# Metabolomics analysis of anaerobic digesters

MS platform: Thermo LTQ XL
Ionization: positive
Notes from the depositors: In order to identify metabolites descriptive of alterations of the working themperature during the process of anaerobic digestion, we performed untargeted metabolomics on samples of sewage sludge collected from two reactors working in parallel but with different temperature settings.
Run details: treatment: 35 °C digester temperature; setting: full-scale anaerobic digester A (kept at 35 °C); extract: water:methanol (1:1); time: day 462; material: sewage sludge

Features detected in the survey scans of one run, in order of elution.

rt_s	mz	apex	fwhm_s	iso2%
842	130.058	8.1e3	5	-
843	81.988	2.6e4	12	-
843	139.991	8.9e3	9	-
844	164.128	9.8e3	8	-
845	157.974	1.8e4	28	-
845	200.030	9.5e3	12	-
845	262.041	9.3e3	15	-
845	164.136	1.2e4	5	-
846	164.140	2.4e4	10	-
846	256.949	1.2e4	7	-
846	130.157	9.0e3	10	-
847	166.115	2.3e4	8	-
849	165.115	2.8e4	30	-
849	286.106	2.8e4	26	-
849	288.117	2.4e4	10	-
849	60.063	1.8e4	6	-
849	269.100	1.0e4	5	-
849	255.989	1.0e4	8	-
849	81.520	1.0e4	20	-
849	77.004	7.7e3	7	-
850	65.019	1.4e4	22	-
850	317.989	1.0e4	18	-
850	176.139	9.5e3	25	-
851	164.092	1.1e4	11	-
851	263.178	8.5e3	10	-
851	267.171	7.7e3	19	-
852	101.071	3.6e4	30	-
852	146.093	2.9e4	11	-
852	261.130	1.2e4	4	-
852	164.133	9.5e3	12	-
852	157.998	8.4e3	7	-
853	414.953	2.5e4	15	-
853	175.001	2.1e4	12	-
853	114.091	2.0e4	42	-
853	164.096	1.9e4	21	-
853	96.921	1.1e4	28	-
853	138.938	8.6e3	6	-
853	158.996	2.6e5	17	-
853	268.103	2.6e4	18	-
853	98.975	2.0e4	13	-
853	164.140	2.0e4	4	-
853	479.277	1.3e4	15	-
853	474.974	1.3e4	39	-
853	193.143	1.1e4	25	-
854	325.072	3.7e4	13	-
854	286.107	2.7e4	27	-
854	237.979	1.2e4	31	-
854	243.288	8.3e3	10	-
855	158.012	1.4e5	21	-
855	200.019	2.9e4	20	-
855	141.113	1.0e4	14	-
856	74.096	2.4e5	21	-
856	164.106	1.0e5	9	-
856	164.097	2.2e4	4	-
856	60.063	1.6e4	13	-
856	298.994	1.1e4	31	-
858	123.091	3.5e5	27	-
858	88.075	2.2e5	33	-
858	164.140	1.9e4	12	-
859	175.118	2.1e4	24	-
860	282.013	7.3e4	24	-
860	268.097	5.1e4	5	-
860	158.987	2.3e4	12	-
860	61.047	1.2e4	12	-
860	200.015	9.9e3	8	-
860	164.128	8.1e3	19	-
860	112.895	8.0e3	10	-
861	202.056	7.8e4	17	-
861	164.116	4.7e4	28	-
861	142.034	3.7e4	15	-
861	185.046	3.7e4	17	-
861	81.520	1.7e4	5	-
861	207.158	1.2e4	17	-
861	80.993	1.1e4	17	-
861	206.027	9.8e3	18	-
862	165.050	2.4e5	13	-
862	183.061	2.4e5	12	9
862	201.072	4.5e4	16	-
862	124.024	3.8e4	5	-
862	266.035	1.8e4	8	-
862	104.992	2.6e4	22	-
862	326.065	2.6e4	31	-
862	167.048	2.0e4	15	-
862	203.040	1.8e4	14	-
862	146.980	1.4e4	22	-
862	155.154	1.3e4	14	-
862	283.013	1.0e4	12	-
863	301.008	4.8e4	24	-
863	309.098	2.2e4	9	-
863	322.990	2.1e4	11	-
863	284.010	1.2e4	14	-
863	204.053	1.1e4	18	-
863	306.264	9.3e3	9	-
864	164.102	5.1e4	3	-
864	166.051	2.3e4	17	-
864	240.987	2.1e4	19	-
864	288.118	2.0e4	19	-
864	105.042	1.8e4	26	-
864	143.018	1.2e4	20	-
864	166.054	1.2e4	12	-
864	244.066	9.6e3	8	-
864	269.099	8.8e3	8	-
864	149.117	8.0e3	15	-
865	368.104	1.3e4	14	-
865	158.000	8.1e3	18	-
866	88.075	2.2e5	25	-
866	150.095	1.5e4	10	-
866	338.963	1.3e4	10	-
867	158.012	1.7e5	5	-
867	398.976	1.5e4	26	-
867	184.064	1.3e4	9	-
868	82.026	9.0e3	6	-
869	104.992	2.1e4	8	-
869	225.072	1.9e4	13	-
869	262.979	1.1e4	12	-
869	196.918	1.3e4	36	-
869	100.112	1.2e4	12	-
870	300.024	2.4e4	6	-
870	219.037	1.5e4	29	-
871	309.098	1.9e4	12	-
872	325.073	3.0e4	26	-
872	77.071	1.8e4	4	-
872	289.113	1.5e4	28	-
872	112.896	8.8e3	6	-
872	303.005	8.8e3	10	-
872	176.139	7.7e3	17	-
873	158.012	2.2e5	4	-
873	192.052	1.8e4	23	-
873	197.955	1.1e4	7	-
875	164.107	1.4e5	7	-
875	164.117	3.8e4	28	-
875	200.013	1.3e4	25	-
875	194.797	9.0e3	40	-
876	200.018	5.1e4	8	-
876	219.036	2.6e4	5	-
876	159.015	1.6e4	11	-
876	256.950	1.2e4	11	-
876	199.941	1.1e4	46	-
876	193.142	1.1e4	7	-
876	222.026	1.0e4	9	-
876	240.971	8.9e3	12	-
877	204.015	6.8e4	43	-
877	243.287	8.9e3	15	-
877	180.978	1.6e5	20	-
877	90.526	2.7e4	7	-
877	305.087	2.3e4	15	-
877	158.984	2.0e4	32	-
877	288.118	1.5e4	8	-
877	256.953	1.5e4	11	-
877	228.002	1.2e4	11	-
877	310.092	1.1e4	20	-
878	199.039	3.7e5	20	-
878	297.991	3.5e5	49	-
878	183.047	7.7e4	21	-
878	414.953	6.4e4	43	-
878	98.975	3.7e4	8	-
878	307.488	2.7e4	11	-
878	255.989	2.0e4	14	-
878	162.989	1.0e4	12	-
878	207.488	8.2e3	7	-
879	158.012	3.4e5	9	-
879	256.964	2.4e5	40	-
879	98.975	3.3e4	17	-
879	301.984	1.6e4	30	-
880	164.106	1.4e5	12	-
880	200.026	7.2e4	18	-
880	241.528	4.8e4	25	-
880	164.116	4.3e4	28	-
880	260.957	1.5e4	11	-
880	200.009	1.5e4	19	-
882	81.520	3.1e4	16	-
882	201.020	1.8e4	18	-
882	320.978	1.7e4	25	-
883	158.985	3.1e4	18	-
883	146.094	2.8e4	14	-
883	164.101	2.5e4	18	-
883	139.990	2.3e4	14	-
883	320.523	2.2e4	9	-
883	240.015	1.6e4	47	-
883	166.116	1.1e4	22	-
883	158.001	1.0e4	24	-
883	271.047	7.9e3	10	-
884	164.105	7.5e4	8	-
884	268.097	3.2e4	8	-
884	298.994	2.7e4	20	-
884	200.042	2.1e4	9	-
884	146.099	1.9e4	24	-
884	140.004	1.4e4	12	-
884	257.968	1.4e4	55	-
884	199.982	1.3e4	25	-
884	77.004	1.0e4	17	-
885	200.019	6.7e4	16	-
885	219.037	3.0e4	9	-
885	286.107	2.2e4	6	-
885	77.071	1.9e4	13	-
885	261.047	1.6e4	23	-
885	256.956	1.2e4	12	-
885	338.968	6.6e4	35	-
885	316.001	5.6e4	33	-
885	114.091	2.9e4	4	-
